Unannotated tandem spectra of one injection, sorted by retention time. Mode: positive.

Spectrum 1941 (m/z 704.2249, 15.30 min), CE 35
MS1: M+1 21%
Peak m/z	200.947	219.040	286.955	329.054	346.935	364.997	450.454	520.900	650.734	668.134
rel_int	10	29	22	21	25	100	15	30	11	12

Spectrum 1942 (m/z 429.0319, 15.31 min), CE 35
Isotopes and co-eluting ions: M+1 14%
Peak m/z	237.030	323.070	325.025	366.990	369.013	393.016	410.957
rel_int	3	18	2	5	3	16	100

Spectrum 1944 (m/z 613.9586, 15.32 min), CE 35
Peak m/z	357.320	422.126	428.788	479.763	483.088	484.367	491.350	549.817	595.974	596.811
rel_int	30	34	18	65	40	20	18	27	100	34

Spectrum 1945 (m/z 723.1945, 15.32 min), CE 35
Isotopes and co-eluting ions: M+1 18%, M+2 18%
Peak m/z	308.913	321.064	413.160	421.243	530.988	560.839	626.529	663.513
rel_int	21	84	26	47	100	22	70	18

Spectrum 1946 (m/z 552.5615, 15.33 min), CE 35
Peak m/z	285.260	353.204	359.907	419.202	421.433	422.246	444.820	493.447	533.849	534.772
rel_int	37	40	41	33	34	52	41	39	100	81

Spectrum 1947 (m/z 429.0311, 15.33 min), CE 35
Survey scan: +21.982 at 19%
Peak m/z	237.091	323.070	367.067	369.013	393.022	410.976
rel_int	2	18	5	3	17	100

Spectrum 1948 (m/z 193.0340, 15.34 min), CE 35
Peak m/z	129.004	132.975	137.059	139.025	147.012	156.942	162.960	164.178	164.886	174.920
rel_int	10	3	3	4	100	56	4	5	17	70

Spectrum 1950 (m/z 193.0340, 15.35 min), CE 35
Peak m/z	86.966	120.975	128.948	138.933	146.925	157.045	163.074	164.955	174.904
rel_int	3	3	8	3	100	38	5	12	58

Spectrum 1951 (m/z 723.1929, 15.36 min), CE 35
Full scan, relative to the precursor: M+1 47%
Peak m/z	321.041	427.151	505.066	531.126	557.302	588.339	625.124	678.388	705.099
rel_int	10	10	34	100	19	13	9	12	8

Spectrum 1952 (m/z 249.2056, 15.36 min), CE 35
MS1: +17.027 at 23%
Peak m/z	100.902	114.910	117.016	151.066	160.978	172.944	188.938	202.942	221.052	231.012
rel_int	14	41	17	22	21	97	12	33	15	100

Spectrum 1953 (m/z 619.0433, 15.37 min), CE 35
Peak m/z	307.099	369.141	413.045	428.960	439.165	440.754	447.112	459.115	469.375	603.133
rel_int	8	3	5	100	5	6	4	4	4	8

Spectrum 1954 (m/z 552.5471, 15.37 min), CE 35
Peak m/z	360.117	361.073	410.071	455.125	456.449	493.191	516.472	533.964	535.231	536.278
rel_int	75	45	29	43	100	32	20	43	63	23

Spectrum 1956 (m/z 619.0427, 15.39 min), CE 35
Peak m/z	307.045	367.106	427.052	436.890	438.474	439.091	444.846	522.559	600.658	601.468
rel_int	6	3	100	5	2	11	3	3	3	5

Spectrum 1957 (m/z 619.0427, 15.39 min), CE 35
Peak m/z	199.882	409.034	411.282	412.765	427.166	428.981	439.013	444.885	505.414	585.162
rel_int	2	13	4	2	6	100	4	5	13	6

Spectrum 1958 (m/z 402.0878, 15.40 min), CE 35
Peak m/z	138.866	205.060	222.861	240.152	335.673	358.214	366.980	384.018	384.751	386.100
rel_int	10	100	14	12	9	9	19	70	26	11

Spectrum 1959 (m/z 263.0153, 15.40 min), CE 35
Peak m/z	130.965	172.999	206.236	216.966	219.042	226.800	235.046	244.208	245.151	253.135
rel_int	29	34	8	100	10	9	75	14	91	9

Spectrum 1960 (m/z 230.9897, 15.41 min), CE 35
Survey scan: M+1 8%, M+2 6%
Peak m/z	143.091	144.062	144.979	160.894	170.895	187.073	191.205	205.066	214.030	215.129
rel_int	11	17	10	24	5	7	6	6	8	100

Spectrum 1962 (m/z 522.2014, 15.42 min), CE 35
Peak m/z	288.941	324.808	339.150	343.162	424.125	425.373	426.381	476.995	487.236	504.000
rel_int	20	100	20	16	21	9	14	20	22	70

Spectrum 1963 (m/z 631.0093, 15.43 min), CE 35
Peak m/z	439.074	450.538	468.934	532.837	613.193
rel_int	100	2	4	3	3

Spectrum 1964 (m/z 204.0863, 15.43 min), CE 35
Peak m/z	96.932	113.992	126.043	133.991	144.051	145.150	162.079	167.946	172.199	186.032
rel_int	21	88	44	23	62	70	25	99	31	100

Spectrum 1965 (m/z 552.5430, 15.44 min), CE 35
Peak m/z	325.141	331.920	355.100	360.976	453.941	455.994	456.658	460.888	507.909	535.209
rel_int	67	82	100	44	53	73	47	61	43	90

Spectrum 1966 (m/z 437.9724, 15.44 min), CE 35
Peak m/z	394.048	419.321	420.063
rel_int	100	6	12

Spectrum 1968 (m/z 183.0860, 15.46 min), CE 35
Peak m/z	68.962	98.975	110.912	128.981	141.879	146.915	164.925
rel_int	4	2	4	10	4	59	100

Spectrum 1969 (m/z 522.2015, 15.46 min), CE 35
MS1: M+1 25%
Peak m/z	259.113	324.288	325.021	341.806	342.800	384.228	424.156	486.779	503.894	504.896
rel_int	22	34	100	32	58	18	56	32	98	62

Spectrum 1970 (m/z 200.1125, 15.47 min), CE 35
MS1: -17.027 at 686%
Peak m/z	78.963	95.110	98.086	102.079	126.059	158.119	172.102	181.929	183.010	191.178
rel_int	2	3	7	4	6	3	2	100	48	3

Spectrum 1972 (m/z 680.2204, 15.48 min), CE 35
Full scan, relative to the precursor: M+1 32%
Peak m/z	229.138	254.842	280.922	298.920	306.758	322.770	356.954	364.824	470.787	662.482
rel_int	26	61	24	98	42	28	26	100	23	86

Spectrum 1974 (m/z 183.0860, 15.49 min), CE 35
Peak m/z	69.012	98.998	111.013	129.021	142.048	146.965	164.948
rel_int	4	3	3	11	3	59	100

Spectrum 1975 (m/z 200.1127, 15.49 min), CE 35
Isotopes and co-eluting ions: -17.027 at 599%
Peak m/z	82.006	116.086	122.086	154.058	164.017	168.040	169.014	172.002	181.921	182.980
rel_int	11	6	7	15	11	6	7	14	100	59

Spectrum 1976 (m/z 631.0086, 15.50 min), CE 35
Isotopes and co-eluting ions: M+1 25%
Peak m/z	321.127	420.813	439.009	532.868
rel_int	3	5	100	4

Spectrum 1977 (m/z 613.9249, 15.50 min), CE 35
Peak m/z	276.933	319.142	333.253	358.276	379.054	409.808	420.959	433.874	440.072	509.658
rel_int	22	26	68	28	48	24	56	26	100	50

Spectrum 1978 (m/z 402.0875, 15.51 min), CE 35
Peak m/z	205.042	221.076	251.786	321.156	340.359	348.940	355.284	367.204	383.165	384.290
rel_int	77	21	17	23	29	20	19	19	23	100

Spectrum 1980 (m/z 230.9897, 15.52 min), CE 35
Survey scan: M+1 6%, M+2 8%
Peak m/z	70.953	111.040	114.909	125.065	142.997	147.032	171.090	184.966	203.068	212.944
rel_int	20	9	9	9	100	9	8	17	8	28

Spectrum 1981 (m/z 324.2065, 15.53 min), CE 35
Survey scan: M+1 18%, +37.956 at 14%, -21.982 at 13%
Peak m/z	212.092	268.222
rel_int	3	100

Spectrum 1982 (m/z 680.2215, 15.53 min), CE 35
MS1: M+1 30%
Peak m/z	299.299	306.724	340.782	364.769	453.017	470.877	487.818	496.224	661.658	662.780
rel_int	19	59	24	100	26	16	18	16	14	81

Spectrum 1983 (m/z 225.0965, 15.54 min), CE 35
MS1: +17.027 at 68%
Peak m/z	86.961	104.902	147.002	164.929	179.004	182.940	189.119	196.993	206.990	209.071
rel_int	7	13	10	13	40	11	15	12	100	38

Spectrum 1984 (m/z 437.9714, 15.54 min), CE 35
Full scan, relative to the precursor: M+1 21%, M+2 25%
Peak m/z	394.004	419.160	419.954
rel_int	100	4	11

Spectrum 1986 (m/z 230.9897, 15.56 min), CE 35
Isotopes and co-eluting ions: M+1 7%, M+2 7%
Peak m/z	70.992	84.888	143.003	170.159	171.004	183.114	183.934	185.047	195.167	212.917
rel_int	11	9	100	5	5	5	9	24	7	39

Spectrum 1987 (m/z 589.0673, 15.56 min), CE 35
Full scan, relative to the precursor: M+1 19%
Peak m/z	277.021	307.017	318.961	336.989	366.958	390.961	396.950	409.117	426.974	571.023
rel_int	11	21	5	6	22	11	25	65	100	6

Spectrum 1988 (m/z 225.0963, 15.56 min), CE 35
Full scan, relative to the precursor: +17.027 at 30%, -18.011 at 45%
Peak m/z	105.006	146.995	165.001	167.044	179.023	184.135	189.124	197.037	207.066	209.063
rel_int	17	13	9	9	43	10	10	10	100	27

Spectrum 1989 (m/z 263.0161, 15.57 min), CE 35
Peak m/z	130.951	149.175	172.953	206.116	216.944	219.025	230.964	235.000	244.966	247.045
rel_int	31	10	52	11	94	12	9	89	100	22

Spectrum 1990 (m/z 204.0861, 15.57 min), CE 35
Peak m/z	59.937	113.939	125.948	138.083	144.058	145.106	168.003	172.084	181.001	186.165
rel_int	60	52	44	23	32	43	100	30	24	75

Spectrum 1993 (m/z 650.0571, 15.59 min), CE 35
Peak m/z	381.059	442.295	444.897	502.382	615.358	631.117
rel_int	34	100	63	82	73	55

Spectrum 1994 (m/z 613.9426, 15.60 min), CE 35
Peak m/z	233.081	271.156	299.916	355.321	409.095	429.982	443.285	450.103	515.700
rel_int	23	45	15	24	24	18	100	16	13

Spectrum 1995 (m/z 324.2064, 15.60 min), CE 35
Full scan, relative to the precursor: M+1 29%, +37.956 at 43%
Peak m/z	212.049	268.094
rel_int	4	100

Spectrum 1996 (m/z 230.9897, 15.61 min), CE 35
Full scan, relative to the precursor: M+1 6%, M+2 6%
Peak m/z	70.983	113.946	115.019	125.089	142.980	144.075	171.003	187.951	204.145	214.243
rel_int	22	7	4	6	100	19	8	5	5	6

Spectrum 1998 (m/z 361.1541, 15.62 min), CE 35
Peak m/z	199.048	230.983	270.973	301.101	307.704	317.242	325.685	342.378	343.116	344.172
rel_int	22	16	46	20	26	16	97	56	100	47

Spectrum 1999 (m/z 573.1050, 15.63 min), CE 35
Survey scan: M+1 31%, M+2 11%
Peak m/z	290.863	302.953	306.880	320.847	380.917	398.927	439.036	454.727	536.918	555.139
rel_int	6	4	4	16	70	4	29	8	19	100

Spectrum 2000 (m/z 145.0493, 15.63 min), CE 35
Peak m/z	98.998	126.886
rel_int	24	100

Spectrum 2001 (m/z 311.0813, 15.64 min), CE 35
Peak m/z	119.054	145.005	163.020	180.973	234.967	270.094	275.086	293.146
rel_int	3	2	27	100	16	2	2	13

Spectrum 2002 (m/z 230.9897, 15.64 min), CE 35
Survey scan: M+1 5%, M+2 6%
Peak m/z	143.038	144.084	145.024	160.975	169.035	173.041	187.044	190.896	204.918	215.040
rel_int	13	24	9	25	6	7	19	6	9	100

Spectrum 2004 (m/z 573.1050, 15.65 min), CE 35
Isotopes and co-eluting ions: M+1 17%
Peak m/z	320.954	380.961	392.824	399.067	409.279	411.055	439.132	469.057	537.067	555.139
rel_int	21	75	13	12	8	15	28	20	23	100

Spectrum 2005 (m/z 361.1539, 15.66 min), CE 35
Peak m/z	199.087	258.836	270.985	307.342	316.889	324.258	325.164	325.968	342.795	343.873
rel_int	11	11	23	14	14	21	67	46	100	53

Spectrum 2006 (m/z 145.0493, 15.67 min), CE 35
Peak m/z	98.934	126.890
rel_int	24	100

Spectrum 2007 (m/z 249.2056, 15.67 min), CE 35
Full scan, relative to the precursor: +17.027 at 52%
Peak m/z	87.070	114.924	117.066	150.954	172.959	174.902	203.045	213.015	221.131	230.981
rel_int	17	34	9	22	100	13	12	10	9	86

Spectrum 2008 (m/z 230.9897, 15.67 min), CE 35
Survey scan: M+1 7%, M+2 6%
Peak m/z	70.919	113.916	142.943	144.034	171.040	172.163	181.889	187.867	213.104	214.180
rel_int	20	5	100	26	12	6	11	9	6	10

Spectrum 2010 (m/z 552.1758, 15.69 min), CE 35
Peak m/z	284.164	354.155	360.199	376.283	413.135	454.298	456.420	508.051	533.262	535.055
rel_int	40	52	69	36	35	46	49	34	47	100

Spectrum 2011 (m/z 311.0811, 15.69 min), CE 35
Peak m/z	119.062	163.060	180.991	234.954	270.073	275.010	293.053
rel_int	4	28	100	16	3	3	13

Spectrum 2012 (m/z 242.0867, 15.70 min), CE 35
Peak m/z	84.908	128.065	129.067	182.943	188.808	196.022	197.125	214.229	223.959	224.945
rel_int	2	4	5	3	8	16	20	3	100	27

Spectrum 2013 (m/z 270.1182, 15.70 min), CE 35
Peak m/z	144.976	152.996	208.072	224.023	226.195	229.036	239.969	242.117	251.243	252.173
rel_int	20	100	26	17	16	44	88	13	46	73

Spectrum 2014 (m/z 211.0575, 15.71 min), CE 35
Peak m/z	86.991	104.887	121.003	122.914	138.848	147.039	192.936	193.978
rel_int	2	12	4	3	5	3	100	7

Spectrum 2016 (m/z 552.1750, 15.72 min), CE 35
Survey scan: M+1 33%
Peak m/z	269.333	356.680	376.005	389.835	423.030	463.272	485.103	496.695	506.287	535.109
rel_int	19	27	100	13	33	30	13	21	19	14

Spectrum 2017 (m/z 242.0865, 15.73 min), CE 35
Peak m/z	83.879	84.971	128.990	188.835	196.062	197.159	206.136	206.818	224.023	225.056
rel_int	3	5	4	13	14	11	4	14	100	22

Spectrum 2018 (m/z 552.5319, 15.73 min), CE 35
Peak m/z	179.216	360.091	404.808	406.961	437.061	445.399	454.857	456.487	534.104	535.027
rel_int	29	78	33	59	40	30	100	81	39	99

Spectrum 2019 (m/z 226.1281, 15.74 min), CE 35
Peak m/z	120.068	156.036	163.076	180.179	184.840	190.866	193.015	208.169	208.977	210.219
rel_int	4	2	6	4	2	13	4	73	100	3

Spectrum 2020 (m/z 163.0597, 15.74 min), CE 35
Peak m/z	103.042	106.958	114.926	116.983	119.029	121.062	127.050	130.928	135.015	144.983
rel_int	6	10	3	100	3	9	5	4	12	48

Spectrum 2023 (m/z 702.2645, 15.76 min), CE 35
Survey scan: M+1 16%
Peak m/z	337.058	386.106	511.681	535.294	536.169	685.456
rel_int	25	7	34	46	100	9

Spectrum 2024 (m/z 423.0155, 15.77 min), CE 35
Peak m/z	230.959	261.096	317.008	335.380	361.107	362.961	377.249	379.224	393.221	405.043
rel_int	8	13	6	5	13	6	7	12	5	100

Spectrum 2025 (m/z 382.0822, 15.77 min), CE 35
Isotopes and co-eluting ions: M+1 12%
Peak m/z	201.056	202.008	218.980	220.009	277.134	320.017	336.240	338.006	346.175	363.886
rel_int	11	18	13	8	9	27	11	19	7	100

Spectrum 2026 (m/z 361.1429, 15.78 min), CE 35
Peak m/z	231.012	271.178	288.820	289.975	308.335	314.944	324.882	325.953	343.245	343.855
rel_int	17	24	14	22	10	12	69	55	45	100

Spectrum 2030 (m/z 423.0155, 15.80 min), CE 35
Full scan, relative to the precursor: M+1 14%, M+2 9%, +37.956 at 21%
Peak m/z	230.856	261.101	271.058	332.865	335.033	363.050	378.411	379.123	404.439	405.154
rel_int	7	13	6	11	16	12	8	7	15	100

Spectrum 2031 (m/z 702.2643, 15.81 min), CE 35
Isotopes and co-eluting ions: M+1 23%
Peak m/z	338.141	509.239	509.905	512.182	535.114	536.240	540.146	555.316	641.541	684.572
rel_int	77	14	14	62	100	77	13	17	31	64

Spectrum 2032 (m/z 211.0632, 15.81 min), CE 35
Peak m/z	104.944	120.878	122.863	138.930	146.898	192.949	193.984
rel_int	10	4	3	5	2	100	9

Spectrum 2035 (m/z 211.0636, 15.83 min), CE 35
Peak m/z	104.901	120.992	122.999	147.059	192.959	193.922
rel_int	8	4	3	3	100	10

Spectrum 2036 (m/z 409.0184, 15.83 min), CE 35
Peak m/z	274.930	318.997	346.910	349.026	363.011	372.912	390.989
rel_int	3	12	9	2	8	4	100

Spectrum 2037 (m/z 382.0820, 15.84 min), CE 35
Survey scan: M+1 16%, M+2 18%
Peak m/z	200.817	201.823	218.968	220.115	252.024	252.916	276.044	320.181	346.056	364.055
rel_int	14	9	14	12	13	9	14	8	11	100

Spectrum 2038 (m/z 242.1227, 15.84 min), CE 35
Peak m/z	128.031	183.052	188.898	196.057	197.106	205.946	206.869	210.116	223.964	224.965
rel_int	2	6	8	14	5	5	8	2	100	37

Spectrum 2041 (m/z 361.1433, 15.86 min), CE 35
Peak m/z	199.136	255.137	288.958	289.934	306.969	314.777	324.779	325.962	342.976	343.952
rel_int	11	14	13	14	13	12	82	80	100	75

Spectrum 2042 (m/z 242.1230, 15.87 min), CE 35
Peak m/z	99.015	127.922	182.986	188.955	195.943	197.166	206.033	206.812	224.002	224.940
rel_int	3	4	11	12	13	8	6	10	100	43

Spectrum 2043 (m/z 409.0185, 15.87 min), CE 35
Peak m/z	318.904	346.925	363.010	373.088	390.949
rel_int	12	8	7	3	100

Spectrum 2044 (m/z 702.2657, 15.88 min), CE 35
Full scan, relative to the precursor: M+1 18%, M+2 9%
Peak m/z	361.100	420.981	450.794	492.780	510.922	569.126	604.843	611.341
rel_int	54	42	36	52	100	26	75	42

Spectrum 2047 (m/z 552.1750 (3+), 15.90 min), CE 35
Peak m/z	215.753	299.794	361.112	371.328	423.390	428.925	429.890	508.077	534.032	535.013
rel_int	79	84	72	61	50	62	67	65	100	79

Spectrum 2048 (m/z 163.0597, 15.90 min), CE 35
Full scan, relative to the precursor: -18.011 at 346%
Peak m/z	88.995	102.979	106.985	116.979	118.948	121.082	126.919	130.930	135.045	145.019
rel_int	4	4	12	100	7	9	3	4	12	50

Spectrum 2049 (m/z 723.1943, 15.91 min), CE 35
Peak m/z	380.757	500.802	513.287	531.060	603.114	624.888	663.083	678.397
rel_int	33	31	43	100	62	60	46	39

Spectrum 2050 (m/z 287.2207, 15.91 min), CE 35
Peak m/z	125.029	203.000	206.117	225.020	241.077	269.189
rel_int	100	12	9	5	7	7

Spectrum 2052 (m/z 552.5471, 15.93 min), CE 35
Peak m/z	354.891	359.834	361.190	371.234	372.097	422.135	454.941	493.302	509.397	535.085
rel_int	17	28	35	14	16	28	24	20	35	100

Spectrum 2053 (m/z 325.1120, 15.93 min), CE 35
Peak m/z	212.128	268.134	269.173
rel_int	4	100	24

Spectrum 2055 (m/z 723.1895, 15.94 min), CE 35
Peak m/z	321.257	381.109	531.162	662.884	686.898
rel_int	43	74	75	100	38

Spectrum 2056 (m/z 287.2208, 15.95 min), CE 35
Peak m/z	125.004	174.973	191.137	202.048	203.072	205.942	223.018	224.886	241.067	269.217
rel_int	100	2	2	3	14	7	5	7	7	8

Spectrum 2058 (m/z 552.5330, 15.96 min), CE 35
Peak m/z	255.808	267.255	282.956	324.993	343.158	435.022	454.219	455.155	535.052	536.548
rel_int	36	29	21	21	46	25	25	100	37	22

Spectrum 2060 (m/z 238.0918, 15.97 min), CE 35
Peak m/z	117.085	166.078	166.943	167.995	182.016	192.030	192.936	210.122	220.156	221.063
rel_int	8	29	60	14	9	41	13	26	100	19

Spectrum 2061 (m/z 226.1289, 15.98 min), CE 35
Peak m/z	120.084	148.076	162.967	180.011	184.883	190.888	193.050	198.149	208.159	208.886
rel_int	5	2	11	4	3	15	3	3	74	100

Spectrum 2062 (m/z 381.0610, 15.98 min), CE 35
Peak m/z	201.051	218.894	274.983	290.880	319.085	321.146	337.051	345.036	362.959	364.918
rel_int	39	36	13	14	29	2	4	11	100	3

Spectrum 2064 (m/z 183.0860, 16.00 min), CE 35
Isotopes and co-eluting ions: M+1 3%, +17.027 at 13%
Peak m/z	68.928	98.876	110.904	128.939	141.848	146.949	165.001
rel_int	4	2	4	12	7	64	100

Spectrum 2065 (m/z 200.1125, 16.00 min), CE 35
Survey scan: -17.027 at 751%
Peak m/z	68.907	97.996	101.949	126.067	154.036	164.048	170.010	171.984	181.930	182.991
rel_int	16	6	8	12	8	12	6	7	100	60

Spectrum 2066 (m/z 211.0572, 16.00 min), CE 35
Peak m/z	86.928	104.957	120.938	122.932	138.848	146.990	192.970	193.989
rel_int	2	10	5	4	5	3	100	8

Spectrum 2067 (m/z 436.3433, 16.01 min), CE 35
Peak m/z	209.969	245.192	254.826	269.057	374.820	390.928	392.024	418.026	418.783
rel_int	4	2	2	2	4	100	25	14	11

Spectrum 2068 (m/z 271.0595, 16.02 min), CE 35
Peak m/z	152.989	176.986	197.003	202.946	211.210	225.081	229.008	229.944	243.086	253.100
rel_int	33	5	5	100	6	5	11	15	5	55

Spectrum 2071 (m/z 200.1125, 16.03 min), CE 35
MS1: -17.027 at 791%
Peak m/z	96.094	112.132	138.141	153.978	154.954	168.952	171.998	181.952	183.040	191.162
rel_int	7	5	5	9	8	15	9	100	58	14

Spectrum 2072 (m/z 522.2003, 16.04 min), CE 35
Peak m/z	324.814	341.006	342.352	343.108	357.123	404.072	423.928	486.743	504.008	504.795
rel_int	100	10	18	25	10	9	10	42	28	41

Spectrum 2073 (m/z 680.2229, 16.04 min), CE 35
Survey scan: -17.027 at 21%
Peak m/z	298.344	299.029	304.977	306.696	338.957	340.680	364.909	433.810	472.716	529.449
rel_int	42	26	19	39	28	18	100	26	15	18

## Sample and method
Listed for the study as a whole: Petroselinum crispum, blank sample
Instrument: LTQ-FT (Thermo Fisher Scientific)
This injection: tissue: shoot; treatment: greenhouse grown, 15N labeled; organism: Petroselinum crispum; cultivar: Paramount
Title: LC-MS analysis of parsley
Repository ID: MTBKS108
